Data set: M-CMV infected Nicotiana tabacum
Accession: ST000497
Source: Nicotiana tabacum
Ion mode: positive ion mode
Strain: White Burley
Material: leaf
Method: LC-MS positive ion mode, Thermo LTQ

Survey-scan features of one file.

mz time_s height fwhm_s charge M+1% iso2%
796.0 362 1.0e5 3 - - -
701.5 363 1.2e5 12 - - -
796.4 363 2.6e5 5 1 46 -
700.6 364 2.9e5 8 - - -
801.8 365 1.4e6 3 1 52 -
876.8 365 7.6e4 7 - - -
965.9 365 1.6e5 2 1 61 -
805.0 367 1.0e7 3 - - -
811.2 367 5.0e6 2 1 47 13
810.3 367 9.0e5 3 - - -
808.1 367 5.7e5 3 1 33 -
826.9 367 1.4e5 3 1 63 19
395.3 367 9.1e6 2 1 25 4
411.8 367 1.3e6 2 1 11 3
417.4 367 5.1e5 3 1 30 5
809.6 367 1.1e5 4 - - -
826.2 367 8.9e4 3 - - -
801.1 367 7.6e4 2 - - -
409.7 368 1.3e5 3 - - -
825.8 368 8.7e4 3 - - -
802.7 368 1.4e5 3 - - -
965.8 369 1.5e5 4 1 58 -
613.6 369 1.3e5 3 1 53 16
586.3 369 1.1e5 4 1 46 15
589.6 369 8.5e4 4 1 60 -
907.2 369 7.3e4 3 1 60 -
608.4 369 1.3e6 4 1 36 24
700.5 369 5.2e5 9 - - -
960.5 369 8.4e4 4 1 56 -
967.9 370 1.0e5 5 1 47 29
906.2 370 9.4e4 9 - - -
962.5 370 7.7e4 4 1 46 25
848.7 370 7.4e4 9 1 52 -
701.5 371 1.9e5 9 1 36 14
95.6 371 1.7e5 6 - - -
876.7 372 7.7e4 10 1 85 -
634.5 372 3.3e5 5 1 42 14
699.8 372 1.2e5 9 - - -
160.9 373 1.4e5 11 - - -
879.7 373 7.2e4 6 - - -
931.8 373 1.3e5 3 1 61 -
926.3 373 1.1e5 2 1 48 25
880.2 375 1.2e5 11 - - -
885.7 376 9.2e4 10 - - -
186.8 377 1.2e5 6 - - -
904.1 378 8.5e4 15 1 65 -
198.9 379 1.5e5 19 - - -
200.8 379 7.9e4 9 - - -
96.0 381 6.7e5 12 - - -
93.0 381 9.6e4 15 - - -
96.7 382 2.9e6 15 - - -
195.2 383 9.3e4 14 - - -
97.8 384 1.1e5 16 - - -
195.8 384 3.3e5 20 1 23 -
105.8 384 8.5e4 18 - - -
304.1 386 1.2e5 28 1 20 -
180.1 386 9.6e4 35 - - -
198.0 388 1.1e5 28 - - -
116.0 388 8.9e4 26 - - -
95.7 397 2.3e5 12 - - -
